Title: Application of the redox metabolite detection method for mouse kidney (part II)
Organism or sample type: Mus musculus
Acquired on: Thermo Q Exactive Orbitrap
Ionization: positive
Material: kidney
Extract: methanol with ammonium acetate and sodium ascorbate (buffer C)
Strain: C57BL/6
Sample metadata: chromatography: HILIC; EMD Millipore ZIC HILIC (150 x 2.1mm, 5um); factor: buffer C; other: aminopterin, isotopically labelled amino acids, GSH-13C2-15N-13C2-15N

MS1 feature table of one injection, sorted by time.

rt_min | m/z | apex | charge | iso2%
20.21 | 644.709 | 1.4e5 | 1 | 53
20.21 | 542.690 | 1.4e5 | - | -
20.21 | 444.796 | 1.3e5 | - | -
20.21 | 482.752 | 1.3e5 | - | -
20.21 | 460.745 | 1.3e5 | - | -
20.21 | 504.736 | 1.0e5 | - | -
20.21 | 728.691 | 8.8e4 | - | -
20.24 | 420.752 | 2.5e5 | - | -
20.24 | 606.753 | 1.7e5 | - | -
20.24 | 520.709 | 1.3e5 | - | -
20.24 | 558.664 | 1.2e5 | - | -
20.24 | 744.665 | 1.1e5 | - | -
20.24 | 476.719 | 9.7e4 | - | -
20.24 | 384.794 | 9.4e4 | - | -
20.24 | 582.708 | 9.3e4 | - | -
20.24 | 682.664 | 8.7e4 | - | -
20.26 | 782.621 | 1.2e5 | 1 | 49
20.29 | 176.866 | 8.4e4 | - | -
20.34 | 536.683 | 1.4e5 | - | -
20.34 | 636.638 | 8.8e4 | - | -
20.36 | 660.683 | 2.2e5 | - | -
20.36 | 598.682 | 1.5e5 | 1 | -
20.36 | 760.639 | 1.4e5 | - | -
20.38 | 736.594 | 8.5e4 | - | -
20.41 | 698.638 | 1.2e5 | - | -
20.41 | 574.638 | 1.1e5 | - | -
20.41 | 800.593 | 9.6e4 | - | -
20.41 | 898.552 | 7.8e4 | - | -
20.48 | 138.919 | 5.0e5 | - | -
20.48 | 514.700 | 3.0e5 | - | -
20.48 | 478.742 | 2.4e5 | - | -
20.48 | 578.699 | 1.8e5 | - | -
20.48 | 340.830 | 1.5e5 | - | -
20.48 | 798.595 | 1.3e5 | 1 | -
20.48 | 762.638 | 9.1e4 | - | -
20.48 | 700.637 | 8.0e4 | - | -
20.51 | 338.832 | 5.1e5 | - | -
20.51 | 180.871 | 2.6e5 | - | -
20.51 | 640.699 | 2.3e5 | - | -
20.51 | 552.656 | 1.6e5 | - | -
